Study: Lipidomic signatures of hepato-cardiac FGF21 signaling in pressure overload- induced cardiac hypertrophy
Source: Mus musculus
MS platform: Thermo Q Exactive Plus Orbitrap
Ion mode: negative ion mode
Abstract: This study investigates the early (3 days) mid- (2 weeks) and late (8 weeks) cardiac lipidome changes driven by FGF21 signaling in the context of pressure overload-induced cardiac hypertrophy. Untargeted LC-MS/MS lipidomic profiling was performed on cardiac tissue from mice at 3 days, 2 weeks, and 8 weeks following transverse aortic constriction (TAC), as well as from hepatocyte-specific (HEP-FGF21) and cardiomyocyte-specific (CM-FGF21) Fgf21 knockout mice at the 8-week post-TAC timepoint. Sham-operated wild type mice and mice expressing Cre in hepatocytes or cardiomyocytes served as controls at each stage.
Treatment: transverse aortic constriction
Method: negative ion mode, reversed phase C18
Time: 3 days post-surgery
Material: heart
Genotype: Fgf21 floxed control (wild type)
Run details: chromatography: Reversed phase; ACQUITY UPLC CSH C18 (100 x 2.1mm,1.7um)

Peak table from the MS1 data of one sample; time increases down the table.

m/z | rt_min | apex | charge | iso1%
281.006 | 6.63 | 7.0e4 | - | -
297.017 | 6.63 | 6.9e4 | - | -
203.940 | 6.63 | 6.5e4 | - | -
597.019 | 6.63 | 6.4e4 | - | -
641.025 | 6.63 | 6.4e4 | - | -
990.554 | 6.64 | 1.8e5 | - | -
791.521 | 6.64 | 1.1e5 | - | -
720.498 | 6.64 | 1.0e5 | - | -
192.988 | 6.64 | 9.1e4 | - | -
284.997 | 6.64 | 8.7e4 | - | -
397.031 | 6.64 | 7.9e4 | - | -
493.050 | 6.64 | 6.4e4 | - | -
549.018 | 6.64 | 6.3e4 | - | -
461.025 | 6.64 | 6.3e4 | - | -
395.015 | 6.66 | 8.3e4 | - | -
597.055 | 6.66 | 7.0e4 | - | -
673.032 | 6.66 | 6.8e4 | - | -
557.026 | 6.66 | 6.7e4 | - | -
399.027 | 6.66 | 6.6e4 | - | -
241.010 | 6.67 | 1.5e5 | - | -
205.009 | 6.67 | 9.6e4 | - | -
455.014 | 6.67 | 9.3e4 | - | -
305.003 | 6.67 | 8.3e4 | - | -
369.000 | 6.67 | 8.3e4 | - | -
563.034 | 6.67 | 8.0e4 | - | -
230.987 | 6.67 | 7.9e4 | - | -
401.043 | 6.67 | 7.8e4 | - | -
509.024 | 6.67 | 7.6e4 | - | -
256.985 | 6.67 | 7.1e4 | - | -
365.005 | 6.67 | 6.8e4 | - | -
930.528 | 6.67 | 6.7e4 | - | -
397.012 | 6.67 | 6.5e4 | - | -
348.993 | 6.67 | 6.4e4 | - | -
259.001 | 6.68 | 1.5e5 | - | -
760.559 | 6.68 | 1.2e5 | - | -
209.004 | 6.68 | 1.2e5 | - | -
339.009 | 6.68 | 1.0e5 | - | -
222.999 | 6.68 | 1.0e5 | - | -
511.040 | 6.68 | 8.9e4 | - | -
579.028 | 6.68 | 8.3e4 | - | -
417.018 | 6.68 | 7.6e4 | - | -
481.030 | 6.68 | 7.3e4 | - | -
389.006 | 6.68 | 6.7e4 | - | -
367.021 | 6.68 | 6.5e4 | - | -
816.556 | 6.69 | 2.4e5 | 1 | 57
355.020 | 6.69 | 1.4e5 | - | -
866.548 | 6.69 | 9.7e4 | - | -
248.999 | 6.69 | 8.5e4 | - | -
176.997 | 6.69 | 7.3e4 | - | -
219.004 | 6.69 | 7.3e4 | - | -
1025.507 | 6.70 | 3.0e5 | 1 | 60
812.525 | 6.70 | 1.4e5 | 1 | 44
991.557 | 6.70 | 1.3e5 | 1 | 31
197.002 | 6.70 | 1.0e5 | - | -
944.564 | 6.70 | 9.7e4 | 1 | 55
465.018 | 6.70 | 9.0e4 | - | -
751.513 | 6.70 | 8.9e4 | - | -
647.053 | 6.70 | 6.8e4 | - | -
353.025 | 6.71 | 9.5e4 | - | -
483.009 | 6.71 | 8.8e4 | - | -
245.004 | 6.71 | 8.5e4 | - | -
212.997 | 6.71 | 8.4e4 | - | -
227.013 | 6.71 | 6.8e4 | - | -
187.977 | 6.72 | 1.3e5 | - | -
373.011 | 6.72 | 1.2e5 | - | -
305.023 | 6.72 | 9.6e4 | - | -
276.992 | 6.72 | 8.4e4 | - | -
252.990 | 6.72 | 7.8e4 | - | -
194.923 | 6.72 | 7.2e4 | - | -
429.037 | 6.72 | 6.9e4 | - | -
591.028 | 6.72 | 6.9e4 | - | -
307.002 | 6.72 | 6.5e4 | - | -
206.942 | 6.72 | 6.4e4 | - | -
1024.508 | 6.73 | 1.6e5 | - | -
351.009 | 6.73 | 1.2e5 | - | -
162.998 | 6.73 | 1.0e5 | - | -
838.541 | 6.74 | 1.7e5 | 1 | 50
340.860 | 6.74 | 1.7e5 | - | -
387.027 | 6.74 | 1.0e5 | - | -
341.858 | 6.75 | 1.8e5 | - | -
200.997 | 6.75 | 1.2e5 | - | -
750.509 | 6.75 | 1.2e5 | - | -
415.022 | 6.75 | 9.1e4 | - | -
301.012 | 6.75 | 7.8e4 | - | -
255.026 | 6.75 | 7.6e4 | - | -
837.585 | 6.75 | 7.3e4 | - | -
397.012 | 6.75 | 7.0e4 | - | -
291.007 | 6.76 | 1.3e5 | - | -
226.994 | 6.76 | 1.2e5 | - | -
772.530 | 6.76 | 1.2e5 | - | -
497.025 | 6.76 | 9.3e4 | - | -
343.853 | 6.76 | 8.4e4 | - | -
264.991 | 6.76 | 6.9e4 | - | -
224.995 | 6.76 | 6.3e4 | - | -
200.118 | 6.77 | 9.9e4 | - | -
838.561 | 6.77 | 9.1e4 | 1 | 56
565.049 | 6.77 | 7.8e4 | - | -
335.014 | 6.77 | 7.0e4 | - | -
347.014 | 6.77 | 6.9e4 | - | -
513.019 | 6.77 | 6.9e4 | - | -
287.013 | 6.77 | 6.8e4 | - | -
332.998 | 6.77 | 6.6e4 | - | -
283.001 | 6.78 | 1.1e5 | - | -
836.582 | 6.78 | 1.1e5 | - | -
337.030 | 6.78 | 1.0e5 | - | -
814.541 | 6.78 | 8.8e4 | 1 | 57
180.988 | 6.78 | 8.1e4 | - | -
467.014 | 6.78 | 7.1e4 | - | -
320.998 | 6.78 | 7.1e4 | - | -
255.006 | 6.78 | 6.9e4 | - | -
238.994 | 6.78 | 6.8e4 | - | -
515.052 | 6.78 | 6.5e4 | - | -
745.530 | 6.79 | 9.7e4 | 1 | 52
451.003 | 6.79 | 7.3e4 | - | -
491.034 | 6.79 | 7.0e4 | - | -
657.057 | 6.79 | 6.9e4 | - | -
342.856 | 6.80 | 2.5e5 | - | -
323.014 | 6.80 | 1.3e5 | - | -
247.000 | 6.80 | 1.1e5 | - | -
773.535 | 6.80 | 1.1e5 | - | -
230.988 | 6.80 | 9.7e4 | - | -
321.018 | 6.80 | 8.2e4 | - | -
848.582 | 6.80 | 6.7e4 | - | -
607.041 | 6.80 | 6.3e4 | - | -
212.910 | 6.82 | 1.3e5 | - | -
659.514 | 6.82 | 9.8e4 | - | -
262.995 | 6.82 | 9.0e4 | - | -
186.998 | 6.82 | 8.7e4 | - | -
303.007 | 6.82 | 7.1e4 | - | -
236.979 | 6.82 | 6.7e4 | - | -
810.567 | 6.83 | 3.5e5 | 1 | 56
221.004 | 6.83 | 6.6e4 | - | -
245.004 | 6.84 | 8.4e4 | - | -
575.053 | 6.84 | 7.4e4 | - | -
856.512 | 6.84 | 6.3e4 | - | -
937.454 | 6.85 | 3.0e5 | 1 | 76
258.901 | 6.85 | 2.0e5 | - | -
201.858 | 6.85 | 1.6e5 | - | -
206.988 | 6.85 | 9.3e4 | - | -
190.993 | 6.85 | 6.2e4 | - | -
832.423 | 6.86 | 1.3e5 | - | -
431.016 | 6.86 | 1.0e5 | - | -
871.443 | 6.86 | 7.9e4 | - | -
334.997 | 6.86 | 7.1e4 | - | -
395.035 | 6.86 | 6.9e4 | - | -
812.574 | 6.86 | 6.2e4 | - | -
473.283 | 6.88 | 9.7e4 | - | -
487.021 | 6.88 | 8.3e4 | - | -
297.153 | 6.88 | 7.2e4 | - | -
571.041 | 6.88 | 6.6e4 | - | -
231.931 | 6.89 | 3.0e5 | - | -
890.465 | 6.89 | 1.7e5 | 1 | 41
844.551 | 6.89 | 1.7e5 | - | -
806.536 | 6.89 | 1.4e5 | - | -
325.185 | 6.89 | 1.3e5 | - | -
187.941 | 6.89 | 1.0e5 | - | -
187.106 | 6.89 | 6.7e4 | - | -
250.995 | 6.90 | 1.2e5 | - | -
413.026 | 6.90 | 9.3e4 | - | -
202.996 | 6.90 | 9.0e4 | - | -
285.001 | 6.90 | 8.2e4 | - | -
300.992 | 6.90 | 7.6e4 | - | -
295.001 | 6.90 | 7.2e4 | - | -
311.169 | 6.91 | 1.1e5 | - | -
873.551 | 6.91 | 7.9e4 | - | -
385.011 | 6.91 | 7.2e4 | - | -
220.984 | 6.91 | 6.7e4 | - | -
625.033 | 6.91 | 6.4e4 | - | -
655.061 | 6.91 | 6.3e4 | - | -
976.492 | 6.92 | 1.2e5 | - | -
527.035 | 6.92 | 9.6e4 | - | -
941.541 | 6.92 | 8.9e4 | - | -
445.032 | 6.92 | 8.4e4 | - | -
339.200 | 6.92 | 7.9e4 | - | -
399.010 | 6.92 | 7.7e4 | - | -
409.015 | 6.92 | 6.9e4 | - | -
463.023 | 6.93 | 8.9e4 | - | -
467.034 | 6.93 | 8.5e4 | - | -
189.007 | 6.93 | 8.2e4 | - | -
599.035 | 6.93 | 8.0e4 | - | -
327.234 | 6.93 | 8.0e4 | - | -
459.011 | 6.93 | 7.5e4 | - | -
363.029 | 6.93 | 6.9e4 | - | -
974.492 | 6.94 | 1.1e5 | - | -
331.023 | 6.94 | 8.6e4 | - | -
249.019 | 6.94 | 6.9e4 | - | -
894.542 | 6.96 | 3.2e5 | - | -
507.029 | 6.96 | 1.1e5 | - | -
531.010 | 6.96 | 7.0e4 | - | -
940.538 | 6.97 | 1.6e5 | - | -
495.029 | 6.97 | 1.4e5 | - | -
349.013 | 6.97 | 1.3e5 | - | -
513.019 | 6.97 | 8.6e4 | - | -
479.034 | 6.97 | 8.5e4 | - | -
647.037 | 6.97 | 7.9e4 | - | -
549.038 | 6.97 | 7.1e4 | - | -
171.006 | 6.97 | 6.4e4 | - | -
975.490 | 6.98 | 2.2e5 | - | -
861.443 | 6.98 | 1.9e5 | - | -
789.696 | 6.98 | 1.2e5 | - | -
